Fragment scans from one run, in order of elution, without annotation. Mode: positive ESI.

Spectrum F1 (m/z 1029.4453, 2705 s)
507.229:330 451.166:249 439.166:429 438.158:418 436.143:113 421.156:148 398.091:110 386.090:403 383.103:821 382.095:117 371.103:999 370.095:115 355.108:392 327.113:164

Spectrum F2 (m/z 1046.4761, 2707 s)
455.160:109 454.154:332 439.166:73 438.158:70 437.149:145 436.143:320 399.097:162 398.090:354 387.095:228 386.090:999 385.082:275 383.103:109 371.103:170 370.095:110

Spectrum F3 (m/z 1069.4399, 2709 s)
505.212:676 504.200:449 503.197:719 449.149:352 437.151:649 436.142:419 421.155:193 419.140:382 393.124:257 386.090:376 383.103:249 371.103:265 234.092:416 208.076:999

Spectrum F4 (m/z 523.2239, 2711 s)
454.153:68 437.149:48 436.143:151 399.098:81 398.090:180 387.095:148 386.090:999 385.082:326 371.101:59 370.095:122 357.087:61 341.092:85 256.061:45 69.071:48

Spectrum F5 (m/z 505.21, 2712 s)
505.213:395 449.150:403 437.150:857 436.143:781 419.140:999 409.155:434 393.124:507 391.144:577 381.087:562 234.092:765 208.076:919 182.097:524 170.060:582 69.071:750

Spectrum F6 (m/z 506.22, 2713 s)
451.166:121 439.166:169 438.158:259 421.155:111 395.176:81 383.103:585 382.095:115 371.102:999 370.095:101 369.087:72 355.108:381 343.108:91 327.113:261 69.071:284

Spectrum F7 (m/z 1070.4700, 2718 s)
507.229:235 505.213:999 463.166:248 449.151:485 439.166:283 438.157:342 437.151:972 436.143:391 421.155:203 419.140:436 393.124:268 383.103:403 371.103:433 208.076:432

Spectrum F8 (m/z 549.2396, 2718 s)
507.229:194 465.182:130 451.166:213 439.166:417 438.158:397 421.155:181 384.107:119 383.103:759 382.095:118 372.107:146 371.103:999 355.108:373 327.113:160 69.071:245

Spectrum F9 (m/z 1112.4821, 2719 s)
507.228:948 506.216:255 505.213:732 451.166:648 449.150:366 439.166:999 438.158:657 437.150:620 421.155:332 419.140:280 383.103:890 371.103:762 355.107:253 208.076:253

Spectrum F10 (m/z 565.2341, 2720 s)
496.164:432 439.166:567 438.158:529 421.155:841 420.148:839 397.082:841 383.103:999 379.108:520 371.102:993 355.107:419 341.092:421 184.112:968 170.060:463 69.071:643

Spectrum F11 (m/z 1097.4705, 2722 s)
508.232:129 507.229:635 465.182:188 451.166:441 439.166:702 438.158:522 433.155:162 421.155:239 420.147:148 395.103:150 383.103:884 372.106:135 371.102:999 355.107:315

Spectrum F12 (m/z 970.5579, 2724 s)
508.232:255 507.228:999 465.182:188 452.170:140 451.166:610 440.169:170 439.166:805 438.158:419 421.155:194 395.103:166 384.105:153 383.103:773 371.102:599 355.107:162

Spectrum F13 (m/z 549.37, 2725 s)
507.228:167 465.182:123 451.166:191 439.165:410 438.158:388 421.155:185 384.106:170 383.103:759 382.095:113 372.106:187 371.103:999 355.108:397 327.113:149 69.071:231

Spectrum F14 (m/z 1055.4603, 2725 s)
507.228:364 465.182:109 451.166:282 439.166:471 438.158:383 433.156:81 423.172:78 421.155:139 395.104:111 383.103:758 382.095:129 371.102:999 355.108:334 327.112:127

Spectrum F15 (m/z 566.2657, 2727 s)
507.228:313 465.182:150 451.166:320 439.166:562 438.158:468 421.155:211 420.148:132 395.103:155 384.106:126 383.103:856 372.106:147 371.103:999 355.108:364 69.071:193

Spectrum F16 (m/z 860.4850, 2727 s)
508.232:122 507.229:840 465.182:178 451.166:609 440.169:123 439.166:948 438.158:439 433.157:159 421.155:230 420.148:129 395.103:191 383.103:999 371.103:803 355.107:244

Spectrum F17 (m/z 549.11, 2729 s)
507.228:185 465.182:136 451.166:219 439.166:367 438.158:411 421.155:157 397.118:101 395.103:121 383.103:751 382.095:105 371.102:999 355.107:396 327.113:154 69.071:207

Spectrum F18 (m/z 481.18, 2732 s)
439.164:211 438.158:210 421.155:157 397.119:143 383.102:304 372.107:130 371.103:999 370.094:386 369.087:313 355.108:227 343.107:86 327.113:179 261.066:82 69.071:127

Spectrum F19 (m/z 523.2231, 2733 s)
437.149:112 436.142:223 409.155:117 399.098:236 398.091:165 387.095:242 386.090:999 385.082:336 371.102:137 370.094:166 341.092:168 212.107:209 184.112:232 69.071:159

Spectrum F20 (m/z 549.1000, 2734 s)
507.228:169 465.182:124 451.166:209 439.166:359 438.158:394 421.155:150 397.118:98 395.103:109 383.103:736 382.095:104 371.102:999 355.107:394 327.113:160 69.071:221

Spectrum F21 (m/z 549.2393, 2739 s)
507.229:167 465.182:137 451.166:200 439.166:390 438.158:371 421.155:170 420.148:108 384.106:111 383.103:701 372.106:110 371.103:999 355.108:383 327.113:159 69.071:179

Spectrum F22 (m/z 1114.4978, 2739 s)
508.232:130 507.228:999 465.182:223 451.166:667 439.166:873 438.158:474 433.155:170 423.171:141 421.155:227 420.147:126 395.103:179 383.103:894 371.102:779 355.107:238

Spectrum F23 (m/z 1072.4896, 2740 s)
508.231:169 507.228:953 465.182:228 451.166:661 439.166:972 438.158:551 433.156:183 423.171:137 421.156:272 420.148:150 395.103:215 383.103:999 371.102:893 355.107:312

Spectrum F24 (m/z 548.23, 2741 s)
507.228:186 465.181:140 451.165:222 439.165:347 438.158:397 421.155:156 420.147:102 395.103:114 383.102:730 382.095:105 371.102:999 355.107:385 327.112:151 69.071:190

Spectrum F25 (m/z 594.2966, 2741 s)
550.243:218 549.239:474 507.229:460 465.183:171 451.166:416 439.166:698 438.158:483 423.171:132 421.155:242 395.103:197 383.103:925 371.103:999 355.107:352 69.071:159

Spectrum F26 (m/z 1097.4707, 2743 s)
507.228:688 465.182:233 451.166:486 439.166:748 438.158:549 433.156:162 423.171:123 421.155:220 420.148:137 397.119:143 395.103:190 383.103:972 371.102:999 355.107:344

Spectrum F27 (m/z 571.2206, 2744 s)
529.210:145 473.149:107 461.145:341 460.140:999 432.145:49 405.085:95 392.077:69 372.237:61 344.241:70 288.196:58 273.204:123 272.201:123 243.175:49 72.082:166

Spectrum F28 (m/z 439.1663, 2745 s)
439.165:148 421.155:54 397.119:98 384.106:71 383.103:261 372.106:132 371.102:999 370.093:162 369.087:125 355.108:214 343.108:186 327.113:294 105.034:90 69.071:192

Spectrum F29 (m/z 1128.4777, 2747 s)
521.208:838 507.228:848 465.146:460 463.166:747 453.146:706 452.138:893 451.166:768 439.166:975 438.158:536 435.135:960 434.128:356 395.103:394 383.103:987 371.103:999

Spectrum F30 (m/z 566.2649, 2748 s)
507.229:317 465.182:145 451.166:313 440.169:112 439.166:556 438.158:430 421.155:193 395.103:132 384.106:147 383.103:839 372.106:159 371.103:999 355.108:353 69.071:209

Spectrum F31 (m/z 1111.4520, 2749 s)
507.229:546 465.182:188 451.166:481 439.166:661 438.158:523 433.154:169 423.172:126 421.155:218 420.146:134 397.119:128 395.103:195 383.103:906 371.102:999 355.108:313

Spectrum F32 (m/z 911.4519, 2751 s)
507.229:630 465.183:178 451.166:473 440.169:144 439.166:724 438.158:565 433.156:145 423.171:143 421.155:238 395.103:143 384.106:132 383.103:999 371.103:922 355.107:208

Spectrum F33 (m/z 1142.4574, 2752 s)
521.208:963 519.193:294 503.198:295 465.146:392 463.165:552 453.145:999 452.137:839 449.150:233 445.156:256 435.135:805 434.127:404 423.135:197 419.140:260 407.140:353

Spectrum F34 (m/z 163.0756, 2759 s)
163.076:494 107.071:39 106.037:46 105.034:999 89.060:210 83.086:40 57.071:87

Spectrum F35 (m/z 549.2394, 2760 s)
507.228:187 465.182:126 451.166:194 439.165:411 438.158:404 421.155:145 395.103:121 384.106:124 383.103:812 372.106:156 371.102:999 355.107:389 327.113:143 69.071:204

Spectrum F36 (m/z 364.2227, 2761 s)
177.022:120 106.997:39 106.004:56 105.001:999 85.102:145 77.006:32 74.033:44 73.029:802 71.086:220 57.071:174

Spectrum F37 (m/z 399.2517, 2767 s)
299.162:74 243.099:44 199.073:999 143.011:349 125.000:117 105.034:100 101.097:219 98.985:336 83.086:359 59.050:93 57.071:602 55.055:248

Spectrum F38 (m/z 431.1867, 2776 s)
431.187:84 376.126:168 375.123:999 360.099:106 347.128:79 319.134:56 291.138:77 227.070:58 199.076:48 147.044:157 123.081:37 98.985:37 97.065:46 69.071:38

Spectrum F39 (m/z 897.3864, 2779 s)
449.197:64 394.138:55 393.134:579 382.137:65 381.134:790 337.071:207 326.074:79 325.071:999 163.039:33 69.071:95

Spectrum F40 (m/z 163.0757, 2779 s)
163.076:532 107.071:39 106.037:44 105.034:999 89.060:195 83.086:36 57.071:90

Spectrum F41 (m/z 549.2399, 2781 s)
507.228:141 465.182:135 451.167:219 439.166:352 438.159:389 421.156:153 420.147:117 384.106:116 383.103:719 382.095:125 371.103:999 355.108:321 327.113:144 69.071:220

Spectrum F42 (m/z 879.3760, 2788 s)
449.197:73 431.186:181 394.138:64 393.134:571 382.137:69 381.133:736 375.123:431 337.070:230 326.073:51 325.071:999 147.044:61 69.071:80

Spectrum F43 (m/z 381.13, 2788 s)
364.108:137 338.129:47 325.071:124 249.066:977 147.044:44 134.060:381 105.034:999

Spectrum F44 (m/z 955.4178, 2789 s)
507.228:237 451.166:208 439.165:331 438.158:311 423.170:86 421.156:95 395.102:83 383.103:771 382.095:100 372.106:73 371.103:999 355.108:356 327.112:141 69.071:110

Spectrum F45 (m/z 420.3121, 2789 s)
367.264:999 349.253:369 339.269:583 321.258:351 203.180:260 163.148:460 159.117:354 149.024:358 147.117:302 145.101:700 131.086:307 109.102:293 107.086:284 95.086:397

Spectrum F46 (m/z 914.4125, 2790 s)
449.197:225 394.137:81 393.133:926 382.137:88 381.133:999 337.070:215 326.074:55 325.070:883 210.076:45 69.071:63

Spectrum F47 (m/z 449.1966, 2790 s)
393.134:137 381.134:234 337.071:171 326.074:99 325.071:999 189.019:48 163.039:57 147.044:92 69.071:157

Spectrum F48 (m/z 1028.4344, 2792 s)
521.207:999 503.197:302 479.160:220 465.146:433 463.166:649 453.145:976 452.137:800 449.151:225 445.155:260 435.135:930 434.127:418 419.139:279 407.140:357 367.108:315

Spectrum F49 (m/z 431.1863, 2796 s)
431.186:108 376.126:126 375.122:999 363.123:37 360.099:86 347.128:71 319.133:64 291.138:69 227.071:50 201.091:34 199.076:52 147.044:139

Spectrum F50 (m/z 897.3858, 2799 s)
449.197:72 394.138:70 393.134:613 382.137:74 381.133:736 375.123:30 337.070:229 326.074:74 325.071:999 163.039:37 69.071:80

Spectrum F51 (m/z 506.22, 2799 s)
451.166:111 439.166:166 438.158:257 437.150:110 421.155:103 420.145:94 383.103:583 382.095:126 371.103:999 370.095:100 355.107:337 343.107:97 327.113:247 69.071:291

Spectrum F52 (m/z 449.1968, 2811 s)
393.134:146 381.133:240 337.070:166 326.074:85 325.071:999 189.018:43 163.039:57 147.044:90 121.065:32 69.071:160

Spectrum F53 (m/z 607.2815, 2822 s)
409.156:55 355.108:102 343.108:75 341.092:172 327.112:64 320.092:59 212.108:103 185.116:68 184.112:999 170.060:49 157.050:241 149.024:133 91.055:185 69.071:57

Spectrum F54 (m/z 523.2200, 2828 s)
506.362:50 399.098:103 386.090:61 282.040:151 270.040:383 212.107:57 198.055:46 186.128:46 184.112:72 184.074:999 130.065:40 104.108:660 86.097:77 69.071:106

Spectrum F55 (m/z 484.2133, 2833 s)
416.149:75 415.143:63 360.087:190 349.090:154 348.087:999 347.078:63 333.094:39 332.092:246 330.075:63 320.092:201 318.076:39 304.097:188 231.029:65 69.071:317

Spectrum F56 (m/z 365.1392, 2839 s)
365.139:66 310.079:130 309.076:999 297.076:43 161.024:75 147.044:352 121.065:57 69.071:32

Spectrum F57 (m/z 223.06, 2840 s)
177.055:115 159.969:51 150.027:33 149.023:999 141.959:216 137.964:33 113.964:185

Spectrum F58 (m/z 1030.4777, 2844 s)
507.229:165 451.166:83 439.166:360 438.158:169 421.156:83 384.106:56 383.102:493 372.106:89 371.102:999 370.096:60 355.107:230 327.112:74 184.074:208 104.108:152

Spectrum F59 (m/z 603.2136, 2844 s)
485.187:412 467.177:324 457.192:238 288.196:874 270.185:222 250.086:398 234.092:999 222.092:563 208.076:534 196.112:221 194.097:280 182.097:355 143.118:278 72.082:375

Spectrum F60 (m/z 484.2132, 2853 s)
416.149:68 415.142:60 360.086:207 349.090:134 348.086:999 347.078:82 332.091:263 330.076:68 320.092:190 318.076:58 304.097:213 287.201:179 231.029:57 69.071:308

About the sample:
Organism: Aspergillus terreus
Instrument: Q Exactive
Study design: Fungal artificial chromosome mass spectrometry (FAC-MS) study in which Aspergillus species extracts are used to detect metabolites from heterologously expressed biosynthetic gene clusters. Runs cover A. aculeatus, A. terreus and A. wentii, four each.
Dataset: FAC-MS A terreus
Accession: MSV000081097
